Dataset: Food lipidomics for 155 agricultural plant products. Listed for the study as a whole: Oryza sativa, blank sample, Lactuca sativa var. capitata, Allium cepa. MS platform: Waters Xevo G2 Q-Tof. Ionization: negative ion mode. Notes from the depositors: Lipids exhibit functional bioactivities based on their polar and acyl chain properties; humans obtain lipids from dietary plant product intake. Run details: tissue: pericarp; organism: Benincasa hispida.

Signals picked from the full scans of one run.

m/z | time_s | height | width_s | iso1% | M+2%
694.477 | 495 | 1.9e2 | 4 | - | -
144.884 | 495 | 4.9e2 | 1 | - | -
123.058 | 495 | 1.8e2 | 2 | - | -
124.049 | 495 | 2.3e2 | 2 | - | -
107.024 | 495 | 2.3e2 | 2 | - | -
146.965 | 495 | 3.0e2 | 6 | - | -
670.454 | 496 | 3.7e2 | 2 | - | -
1268.976 | 496 | 2.0e2 | 1 | - | -
691.436 | 496 | 4.2e2 | 5 | - | -
697.479 | 496 | 3.2e2 | 3 | - | -
142.885 | 496 | 2.1e2 | 2 | - | -
318.714 | 496 | 2.1e2 | 2 | - | -
299.202 | 497 | 5.2e2 | 4 | - | -
144.882 | 497 | 4.2e2 | 3 | - | -
672.472 | 497 | 6.1e2 | 3 | 23 | -
106.042 | 497 | 3.1e2 | 2 | - | -
142.881 | 497 | 2.7e2 | 3 | - | -
144.885 | 497 | 5.1e2 | 3 | - | -
1267.983 | 497 | 2.6e2 | 3 | - | -
136.053 | 498 | 2.4e2 | 2 | - | -
159.978 | 498 | 1.8e2 | 5 | - | -
134.036 | 498 | 2.8e2 | 2 | - | -
756.449 | 498 | 2.6e2 | 4 | - | -
124.053 | 498 | 3.9e2 | 2 | - | -
485.288 | 498 | 2.8e2 | 4 | - | -
1269.000 | 498 | 2.6e2 | 3 | - | -
137.034 | 498 | 2.1e2 | 5 | - | -
138.021 | 498 | 1.8e2 | 2 | - | -
110.037 | 498 | 1.7e2 | 4 | - | -
732.443 | 498 | 1.7e2 | 2 | - | -
123.060 | 499 | 2.8e2 | 2 | - | -
673.474 | 499 | 2.8e2 | 3 | - | -
148.053 | 499 | 2.2e2 | 3 | - | -
696.469 | 499 | 2.9e2 | 3 | - | -
142.885 | 499 | 2.7e2 | 2 | - | -
199.804 | 500 | 3.8e2 | 2 | - | -
842.590 | 500 | 1.9e2 | 2 | - | -
564.587 | 500 | 4.7e2 | 1 | - | -
322.715 | 500 | 4.5e2 | 3 | - | -
672.459 | 500 | 3.9e2 | 2 | - | -
181.938 | 500 | 2.0e2 | 2 | - | -
101.936 | 500 | 3.8e2 | 3 | - | -
324.712 | 500 | 2.3e2 | 1 | - | -
182.838 | 500 | 1.9e2 | 5 | - | -
121.041 | 500 | 2.4e2 | 2 | - | -
221.847 | 500 | 2.3e2 | 4 | - | -
197.806 | 501 | 5.9e2 | 2 | - | -
200.860 | 501 | 1.7e2 | 2 | - | -
564.578 | 501 | 3.8e2 | 4 | - | -
134.034 | 501 | 1.9e2 | 4 | - | -
243.956 | 501 | 1.7e2 | 2 | - | -
693.457 | 502 | 5.9e2 | 2 | - | -
672.472 | 502 | 4.3e2 | 8 | - | -
187.944 | 502 | 2.4e2 | 2 | - | -
199.803 | 502 | 2.3e2 | 1 | - | -
201.955 | 502 | 2.0e2 | 3 | - | -
754.433 | 502 | 5.0e2 | 2 | - | -
695.461 | 502 | 5.4e2 | 2 | - | -
320.719 | 502 | 3.6e2 | 7 | - | -
197.810 | 502 | 4.3e2 | 1 | - | -
320.714 | 502 | 4.2e2 | 3 | - | -
146.963 | 502 | 4.1e2 | 2 | - | -
324.714 | 503 | 4.0e2 | 2 | - | -
144.883 | 504 | 4.5e2 | 1 | - | -
199.807 | 504 | 5.3e2 | 2 | - | -
670.455 | 504 | 2.7e2 | 2 | - | -
142.884 | 504 | 2.4e2 | 2 | - | -
696.461 | 504 | 2.7e2 | 4 | - | -
136.051 | 504 | 2.6e2 | 1 | - | -
142.881 | 504 | 2.1e2 | 6 | - | -
255.823 | 505 | 1.8e2 | 2 | - | -
199.804 | 505 | 3.1e2 | 1 | - | -
691.434 | 505 | 4.8e2 | 2 | - | -
756.454 | 505 | 3.5e2 | 1 | - | -
148.051 | 505 | 2.7e2 | 2 | - | -
732.431 | 506 | 4.0e2 | 2 | - | -
694.441 | 506 | 3.0e2 | 1 | - | -
673.480 | 506 | 2.4e2 | 1 | - | -
322.720 | 506 | 2.6e2 | 2 | - | -
754.424 | 506 | 1.7e2 | 3 | - | -
756.445 | 506 | 3.0e2 | 1 | - | -
144.883 | 507 | 5.1e2 | 5 | - | -
320.713 | 507 | 2.8e2 | 3 | - | -
110.039 | 507 | 2.1e2 | 2 | - | -
127.053 | 507 | 1.7e2 | 2 | - | -
142.882 | 507 | 2.8e2 | 3 | - | -
245.951 | 508 | 1.9e2 | 3 | - | -
697.490 | 508 | 2.0e2 | 3 | - | -
231.930 | 508 | 2.6e2 | 2 | - | -
159.975 | 509 | 2.0e2 | 2 | - | -
134.038 | 509 | 2.0e2 | 2 | - | -
124.052 | 509 | 1.7e2 | 2 | - | -
299.202 | 509 | 5.0e2 | 5 | - | -
107.027 | 509 | 3.1e2 | 2 | - | -
243.898 | 509 | 2.9e2 | 3 | - | -
696.486 | 509 | 2.8e2 | 2 | - | -
670.459 | 510 | 3.3e2 | 5 | - | -
219.846 | 510 | 5.1e2 | 2 | - | -
732.440 | 510 | 1.7e2 | 3 | - | -
697.476 | 511 | 4.3e2 | 6 | - | -
